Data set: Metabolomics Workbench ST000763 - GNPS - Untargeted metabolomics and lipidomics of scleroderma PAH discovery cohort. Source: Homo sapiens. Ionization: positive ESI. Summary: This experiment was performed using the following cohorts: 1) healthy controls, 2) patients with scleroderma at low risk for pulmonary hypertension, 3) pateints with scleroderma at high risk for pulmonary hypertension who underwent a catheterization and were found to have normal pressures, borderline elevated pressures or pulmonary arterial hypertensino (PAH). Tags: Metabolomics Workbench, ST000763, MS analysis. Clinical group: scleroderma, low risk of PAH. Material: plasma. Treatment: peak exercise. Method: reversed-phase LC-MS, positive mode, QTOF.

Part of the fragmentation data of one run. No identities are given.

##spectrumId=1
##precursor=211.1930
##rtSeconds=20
88.109	100%
88.073	12%
169.094	5%
127.056	3%
169.105	2%

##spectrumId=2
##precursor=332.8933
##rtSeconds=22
136.940	100%
234.916	76%
332.893	30%

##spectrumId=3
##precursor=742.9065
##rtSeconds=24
742.903	100%
562.926	48%
300.946	38%
480.926	35%
316.918	30%
464.953	29%
578.899	25%
218.943	19%
644.930	18%
292.876	16%
398.919	15%
136.938	13%
562.766	10%
382.948	9%
546.950	9%
546.784	9%
284.974	8%
234.916	8%
644.767	7%
660.896	7%
448.811	7%
308.850	6%
464.782	5%
496.904	4%
332.896	4%
112.896	3%
570.841	3%
586.806	3%

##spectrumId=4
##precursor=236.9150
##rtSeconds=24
138.938	100%
136.940	63%
236.916	35%

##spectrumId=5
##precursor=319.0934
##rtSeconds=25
319.094	100%
138.938	24%
136.939	15%
220.941	13%
236.917	8%
218.943	6%
274.908	1%
234.915	1%
220.903	1%
258.999	1%
94.929	1%

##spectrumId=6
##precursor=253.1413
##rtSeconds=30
253.142	100%
135.080	78%
119.087	35%
107.085	34%
133.062	22%
91.057	17%
235.170	11%
105.069	11%
211.164	10%
169.110	9%
165.084	9%
127.072	8%
236.165	7%
119.068	7%
211.124	5%
235.125	5%
101.060	4%
169.098	4%
193.113	4%
177.124	4%
149.056	3%
151.073	3%
137.099	3%
71.049	3%
236.188	3%
236.128	3%
235.144	3%
235.192	3%

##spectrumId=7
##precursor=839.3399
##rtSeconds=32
453.167	100%
425.136	38%
839.339	12%

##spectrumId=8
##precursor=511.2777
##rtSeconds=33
453.167	100%
511.278	63%
97.077	25%
437.188	13%
412.214	5%
476.362	4%
283.156	2%

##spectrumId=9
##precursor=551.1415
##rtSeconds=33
453.168	100%
551.141	13%

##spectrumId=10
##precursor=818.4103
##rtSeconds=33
415.214	100%
432.240	50%
387.181	28%
818.411	27%
404.208	17%
119.086	10%
281.139	6%
135.081	3%
267.124	3%

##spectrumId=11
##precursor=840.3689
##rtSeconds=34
454.172	100%
453.168	96%
426.141	29%
425.137	29%

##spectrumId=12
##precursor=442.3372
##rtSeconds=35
442.338	100%
425.310	41%
327.200	11%
407.324	10%
177.108	7%
100.118	5%
89.061	5%
133.087	5%
231.190	5%
361.301	4%
407.288	4%
239.150	3%
425.181	3%
89.070	3%
337.260	2%
327.220	2%
143.148	2%
233.189	2%
57.073	1%
361.315	1%
175.133	1%
119.085	1%
407.257	1%
389.293	1%

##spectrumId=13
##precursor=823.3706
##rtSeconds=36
437.192	100%
823.360	32%
409.159	25%
453.167	4%

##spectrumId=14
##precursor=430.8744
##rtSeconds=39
297.134	100%
133.065	89%
279.126	25%
395.298	22%
415.207	22%
119.086	19%
414.194	14%
413.207	13%
414.208	9%
280.131	9%
269.190	7%
263.125	6%
396.188	6%
377.281	5%
135.080	5%
151.077	4%
120.089	4%
367.304	4%
413.300	4%
199.112	4%
105.071	3%
129.056	3%
264.133	3%
134.068	3%
367.297	3%
413.320	2%
281.136	2%
107.088	2%

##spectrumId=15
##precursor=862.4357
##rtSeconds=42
415.211	100%
431.207	49%
862.444	49%
432.239	37%
448.233	32%
297.133	30%
119.086	10%
416.220	9%
429.227	7%
447.260	6%
279.127	5%
430.222	4%
133.064	4%
430.239	4%
281.131	4%
446.265	3%
413.192	3%
281.143	3%
845.530	3%
135.081	3%
417.219	2%
448.288	2%
454.179	2%

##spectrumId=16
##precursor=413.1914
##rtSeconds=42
133.065	100%
279.123	81%
119.088	22%
263.134	20%
111.046	15%
395.184	14%
396.306	10%
105.068	9%
157.099	8%
395.289	7%
159.115	6%
312.150	6%
100.115	6%
245.109	5%
151.080	5%
353.202	5%
83.051	5%
109.071	4%
173.099	3%
372.233	3%
353.182	3%
284.182	3%
263.117	3%
89.061	2%
181.097	2%
79.061	2%

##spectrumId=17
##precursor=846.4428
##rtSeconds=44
415.211	100%
432.238	30%
281.140	11%
846.440	11%
119.086	11%
135.081	5%
397.202	4%
295.119	3%

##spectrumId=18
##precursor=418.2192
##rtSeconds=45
418.221	100%
119.086	47%
120.089	40%
121.093	12%
135.081	7%
136.084	6%
133.065	4%
249.113	3%
137.086	3%
122.095	3%
283.145	3%
284.145	2%
400.209	2%
267.123	2%
107.085	2%
91.055	1%
237.165	1%
134.068	1%
92.060	1%
108.090	1%
118.074	1%
117.070	1%
401.209	1%

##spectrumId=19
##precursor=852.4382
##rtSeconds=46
437.193	100%
438.198	96%

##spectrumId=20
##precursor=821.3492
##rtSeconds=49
437.193	100%
407.183	76%
453.167	62%

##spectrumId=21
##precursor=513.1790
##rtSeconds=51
513.179	100%
453.158	49%
379.109	10%
319.085	9%
245.040	3%
233.049	3%
215.036	3%
289.075	2%
185.010	2%
229.055	2%
217.057	2%
100.112	2%
189.024	2%
110.976	1%
259.061	1%
167.002	1%
247.063	1%
98.975	1%

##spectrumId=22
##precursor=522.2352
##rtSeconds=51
449.149	100%
393.085	38%
522.239	20%
505.217	10%
337.021	9%
260.992	5%
466.179	3%
437.198	3%

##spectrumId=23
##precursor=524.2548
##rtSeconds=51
451.164	100%
524.254	20%
395.102	17%
331.128	13%
433.155	7%
387.193	7%
507.227	6%
377.092	5%

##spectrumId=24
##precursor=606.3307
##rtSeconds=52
606.331	100%
451.164	46%
550.268	22%
395.101	6%
100.113	4%
387.192	3%
433.151	3%
331.131	3%
377.098	1%

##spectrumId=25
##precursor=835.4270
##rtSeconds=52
421.217	100%
437.193	39%
420.183	3%
287.150	3%
453.163	3%

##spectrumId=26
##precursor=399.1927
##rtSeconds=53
399.194	100%
343.132	89%
287.067	25%
119.085	23%
338.971	18%
299.167	13%
256.967	11%
175.017	9%
235.151	8%
283.112	8%
199.075	8%
227.047	6%
237.164	5%
100.115	5%
279.124	4%
133.067	4%
83.049	3%
338.991	3%
135.081	3%
129.061	3%
257.051	2%
253.158	2%
120.088	2%
57.073	2%
263.126	2%
101.111	2%

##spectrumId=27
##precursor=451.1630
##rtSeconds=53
451.163	100%
395.101	23%
331.132	21%
433.158	10%
377.089	10%
434.185	9%
231.077	5%
387.189	5%
175.015	4%
275.069	4%
369.186	3%
165.033	3%
339.036	3%
387.208	2%
119.087	2%
321.039	2%
313.126	2%
147.019	1%
227.046	1%
391.158	1%
117.011	1%
434.325	1%
100.109	1%
181.022	1%
313.137	1%
391.209	1%
120.086	1%
338.041	1%

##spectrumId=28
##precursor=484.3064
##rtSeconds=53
484.303	100%
100.114	29%
88.114	16%
251.128	11%
133.065	8%
88.077	7%
431.352	5%
449.364	3%
467.373	3%
403.359	3%
385.204	3%
413.344	3%
83.088	2%
397.202	1%
119.086	1%
389.343	1%
263.131	1%
55.057	1%
395.331	1%

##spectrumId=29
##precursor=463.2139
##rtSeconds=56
463.216	100%
445.334	15%
422.175	14%
59.064	13%
417.218	13%
403.209	11%
381.099	9%
403.134	8%
446.331	7%
446.118	5%
399.331	4%
321.196	4%
418.231	3%
380.239	3%
365.146	3%
195.111	3%
329.245	3%
294.191	3%
277.226	3%
119.087	3%
257.045	3%
403.244	2%
353.192	2%
342.017	2%
120.095	2%
120.085	1%
430.085	1%
403.259	1%

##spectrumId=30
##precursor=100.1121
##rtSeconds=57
55.058	100%
83.088	72%
100.114	56%
53.042	4%

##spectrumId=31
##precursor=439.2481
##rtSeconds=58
119.086	100%
439.245	90%
261.111	48%
133.064	18%
385.309	9%
421.314	6%
305.180	5%
422.362	5%
129.057	5%
319.035	4%
100.116	4%
111.045	4%
239.154	4%
421.337	4%
171.114	4%
135.082	4%
340.190	3%
240.150	3%
214.955	3%
403.329	3%
113.060	3%
340.268	2%
223.169	2%
193.087	2%
183.118	2%
101.110	2%
403.314	2%
386.305	2%

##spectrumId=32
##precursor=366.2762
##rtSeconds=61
100.113	100%
366.279	91%
267.173	35%
98.985	23%
88.113	17%
211.111	14%
155.047	10%
83.087	10%
279.094	5%
55.057	4%
88.077	3%

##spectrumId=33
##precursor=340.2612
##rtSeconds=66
74.097	100%
340.262	71%
323.262	5%
322.270	5%
284.110	4%
305.242	3%
228.047	3%
298.167	3%
88.115	3%
102.129	3%
100.115	2%
211.101	2%
287.238	2%
227.055	2%
323.205	2%

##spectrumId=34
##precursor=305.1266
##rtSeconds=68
305.130	100%
263.183	7%
287.197	4%
179.055	4%
263.149	4%
244.966	4%
288.169	3%
153.121	3%
246.161	3%
114.064	3%
135.076	2%
288.191	2%
113.062	2%
109.104	2%
135.084	2%
194.129	2%
133.065	1%
127.082	1%

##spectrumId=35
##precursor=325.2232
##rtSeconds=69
325.224	100%
59.064	54%
208.173	12%
283.179	11%
307.265	9%
265.153	9%
266.185	8%
308.258	8%
149.022	7%
279.162	7%
88.113	7%
280.158	6%
180.182	6%
196.145	6%
155.049	5%
100.110	5%
280.091	5%
206.085	4%
182.067	4%
242.189	4%
98.984	4%
224.180	4%
127.084	4%
238.161	3%
280.171	3%
143.149	3%
284.194	3%
88.080	3%

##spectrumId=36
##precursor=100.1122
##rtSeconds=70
55.058	100%
83.088	74%
100.115	57%
53.042	4%

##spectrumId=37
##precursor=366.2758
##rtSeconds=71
366.276	100%
100.113	79%
88.114	63%
267.172	31%
98.986	19%
88.076	14%
211.108	12%
279.093	11%
83.087	9%
155.047	8%
55.057	3%

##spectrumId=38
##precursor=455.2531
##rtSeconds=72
455.254	100%
59.063	46%
119.086	6%
395.158	5%
401.342	5%
395.358	4%
419.358	4%
100.114	3%
377.340	3%
133.066	2%
437.357	2%
391.349	2%
101.115	1%
402.345	1%
397.228	1%
356.170	1%
187.104	1%
57.078	1%

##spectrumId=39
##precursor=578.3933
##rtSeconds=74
520.339	100%
184.073	15%
578.392	13%
502.328	7%

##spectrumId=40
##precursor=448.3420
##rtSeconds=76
431.172	100%
448.342	34%
375.112	15%
223.052	7%
335.179	6%
319.045	4%
271.207	3%
243.016	2%

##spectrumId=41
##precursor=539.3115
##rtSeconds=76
539.312	100%
521.414	10%
104.108	7%
319.196	7%
455.184	6%
502.325	6%
509.781	6%
502.345	4%
502.256	3%
337.275	3%
486.406	3%
503.410	3%
504.404	2%
240.101	2%
439.192	2%
503.321	2%
520.340	2%
499.230	2%
373.306	2%
184.081	1%
521.453	1%
468.376	1%
503.425	1%
499.205	1%
467.389	1%
504.425	1%
407.302	1%
485.400	1%

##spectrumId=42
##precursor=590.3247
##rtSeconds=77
590.317	100%
531.246	38%
573.399	21%
291.233	4%
104.106	3%
133.088	3%
532.404	2%
407.243	2%
100.112	2%
177.112	2%
121.064	2%
545.329	2%
415.215	2%
573.363	1%
247.205	1%
447.253	1%
555.411	1%
447.270	1%
503.289	1%
165.097	1%
491.282	1%
119.088	1%
530.336	1%
491.314	1%
193.114	1%
221.142	1%
146.981	1%

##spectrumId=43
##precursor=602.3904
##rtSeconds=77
544.339	100%
602.392	13%
184.073	10%
526.328	5%
104.107	3%

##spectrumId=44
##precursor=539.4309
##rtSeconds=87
521.420	100%
539.434	49%
503.406	43%
504.412	20%
391.355	14%
522.424	13%
485.397	10%
379.287	7%
467.387	7%
375.360	7%
479.288	6%
405.373	6%
393.376	5%
223.168	4%
407.317	4%
279.232	4%
392.359	4%
468.385	3%
100.113	3%
343.263	3%
486.401	3%
263.236	3%
319.195	3%
383.325	3%
345.283	3%
101.059	3%
379.303	2%
371.305	2%

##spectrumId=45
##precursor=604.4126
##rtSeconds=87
546.355	100%
604.413	27%
184.073	11%
528.345	6%
519.326	3%

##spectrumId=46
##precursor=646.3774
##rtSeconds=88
646.373	100%
547.269	12%
100.114	4%
461.287	4%
119.086	4%
413.196	3%
460.285	3%
547.356	3%
279.125	2%
459.283	1%
133.085	1%
546.350	1%
133.064	1%
177.115	1%
83.087	1%
629.484	1%
415.253	1%
584.311	1%

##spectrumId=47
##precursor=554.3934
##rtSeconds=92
496.340	100%
184.073	14%
554.392	14%
478.329	7%
104.107	3%

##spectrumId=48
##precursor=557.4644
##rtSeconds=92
372.231	100%
522.422	95%
371.226	77%
540.428	59%
133.086	28%
504.414	26%
177.113	15%
89.061	15%
499.347	15%
134.090	7%
486.402	7%
178.114	6%
406.373	5%
392.354	5%
498.345	5%
380.286	5%
283.175	4%
539.422	4%
416.287	4%
327.203	4%
518.318	4%
527.308	3%
526.307	3%
468.388	3%
284.175	3%
376.366	3%
224.171	3%
328.205	3%

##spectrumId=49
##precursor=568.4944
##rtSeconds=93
509.262	100%
568.493	69%
100.113	22%
104.106	10%
469.389	7%
146.982	4%
551.291	3%
184.072	3%
363.290	3%
550.460	3%
508.341	2%
551.397	2%
533.427	2%

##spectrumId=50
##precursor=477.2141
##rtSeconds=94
435.168	100%
477.217	53%
229.001	42%
183.042	24%
379.104	18%
432.216	8%
417.146	7%
165.031	6%
394.238	6%
147.021	6%
117.009	5%
434.241	4%
314.277	2%

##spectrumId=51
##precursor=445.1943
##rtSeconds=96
445.190	100%
389.127	24%
223.052	11%
333.066	6%
279.115	6%
271.203	4%
335.173	4%
215.143	3%
297.126	2%
147.120	2%
257.032	2%
428.321	2%
427.336	2%
159.080	1%
241.066	1%
346.022	1%
400.249	1%
243.175	1%
385.174	1%
241.190	1%
119.082	1%
147.019	1%
205.044	1%
353.192	1%
100.113	1%
133.070	1%
193.037	1%
171.118	1%
